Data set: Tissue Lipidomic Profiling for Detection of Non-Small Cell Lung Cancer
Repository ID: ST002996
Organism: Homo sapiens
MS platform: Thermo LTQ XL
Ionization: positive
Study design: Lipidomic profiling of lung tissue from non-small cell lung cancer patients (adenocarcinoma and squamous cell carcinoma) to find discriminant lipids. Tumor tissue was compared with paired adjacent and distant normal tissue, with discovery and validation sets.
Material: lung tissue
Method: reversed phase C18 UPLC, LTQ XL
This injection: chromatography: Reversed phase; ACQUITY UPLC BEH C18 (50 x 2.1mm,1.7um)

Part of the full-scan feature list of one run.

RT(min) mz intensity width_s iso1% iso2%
15.20 785.6767 4.2e3 8 - -
15.20 254.0311 2.2e3 16 - -
15.20 116.1063 2.2e3 19 - -
15.20 788.8171 1.7e3 5 - -
15.20 191.0145 1.7e3 7 - -
15.22 593.5946 2.0e4 7 36 -
15.22 832.2378 1.7e4 8 69 62
15.22 596.5943 5.2e3 10 - -
15.22 816.6997 3.2e3 7 - -
15.22 238.1803 2.9e3 10 - -
15.22 331.3394 2.8e3 18 - -
15.22 384.3727 2.2e3 12 - -
15.22 246.2418 2.0e3 9 - -
15.22 384.3230 1.9e3 5 - -
15.23 197.2094 1.0e4 4 - -
15.23 690.5999 7.2e3 13 - -
15.23 594.6076 3.4e3 9 - -
15.23 766.6558 2.8e3 8 - -
15.23 789.6862 2.7e3 7 - -
15.23 508.5417 2.6e3 13 - -
15.23 160.1803 2.5e3 25 - -
15.23 384.3668 2.4e3 19 - -
15.23 205.0769 2.4e3 8 - -
15.23 596.6025 2.4e3 11 - -
15.23 144.0651 2.2e3 27 - -
15.23 172.1536 2.0e3 12 - -
15.25 429.7808 4.5e3 8 - -
15.25 413.2699 4.4e3 14 - -
15.25 666.6353 3.6e3 7 - -
15.25 393.2908 3.1e3 21 - -
15.25 241.7532 2.4e3 8 - -
15.25 218.2110 2.2e3 7 - -
15.25 180.1591 2.0e3 14 - -
15.27 136.0611 7.4e3 19 - -
15.27 695.5552 3.3e3 10 - -
15.27 123.0890 3.1e3 32 - -
15.27 666.6469 2.8e3 5 - -
15.27 279.1522 2.8e3 21 - -
15.27 214.0914 2.8e3 6 - -
15.27 176.1077 2.0e3 13 - -
15.27 428.3350 1.9e3 13 - -
15.28 79.0748 5.1e4 9 - -
15.28 199.1420 5.0e3 16 - -
15.28 338.3338 4.3e3 13 - -
15.28 690.6104 3.7e3 16 - -
15.28 646.5826 2.8e3 5 - -
15.28 656.5933 2.6e3 8 - -
15.28 294.9380 2.3e3 24 - -
15.28 73.0643 2.3e3 6 - -
15.28 160.0963 2.0e3 20 - -
15.30 158.9638 6.9e4 18 - -
15.30 79.0206 5.7e4 34 - -
15.30 197.2050 9.8e3 19 - -
15.30 801.6802 7.0e3 9 41 -
15.30 339.3442 4.2e3 49 - -
15.30 648.6346 3.7e3 9 - -
15.30 117.1017 2.9e3 13 - -
15.30 339.3486 2.5e3 6 - -
15.30 201.0079 2.3e3 29 - -
15.30 172.1343 2.1e3 17 - -
15.30 667.6395 1.7e3 6 - -
15.32 116.0700 2.7e3 45 - -
15.32 187.1275 2.3e3 15 - -
15.32 128.0699 2.1e3 14 - -
15.32 200.1277 1.7e3 7 - -
15.35 579.5302 7.1e3 9 - -
15.35 586.5365 2.8e3 9 - -
15.37 197.1993 1.0e4 7 - -
15.37 634.6093 7.2e3 13 48 -
15.37 598.5728 4.2e3 10 - -
15.37 199.1466 2.8e3 51 - -
15.37 603.5290 2.8e3 8 - -
15.37 755.5000 2.6e3 8 - -
15.37 258.1716 2.5e3 10 - -
15.37 220.0383 2.1e3 17 - -
15.37 231.1181 2.0e3 13 - -
15.37 174.9372 1.9e3 15 - -
15.37 271.2260 1.7e3 10 - -
15.39 68.2867 1.3e4 5 - -
15.39 645.5389 1.3e4 9 32 -
15.39 171.1505 8.9e3 5 - -
15.39 579.5386 7.6e3 7 45 -
15.39 635.4972 6.1e3 5 54 -
15.39 279.1662 3.9e3 49 - -
15.39 241.1429 2.7e3 44 - -
15.39 101.0955 2.5e3 41 - -
15.39 597.5423 2.3e3 6 - -
15.40 640.5847 3.3e4 7 41 10
15.40 384.3578 8.2e3 38 - -
15.40 384.3386 7.4e3 11 - -
15.40 68.8372 4.1e3 7 - -
15.40 279.1525 3.3e3 35 - -
15.40 406.3416 3.0e3 12 - -
15.40 406.3211 3.0e3 8 - -
15.40 230.1753 2.9e3 11 - -
15.40 434.3239 2.6e3 12 - -
15.40 336.3245 2.2e3 14 - -
15.40 226.9509 1.8e3 7 - -
15.42 214.0912 4.1e3 19 - -
15.42 666.6098 4.0e3 10 - -
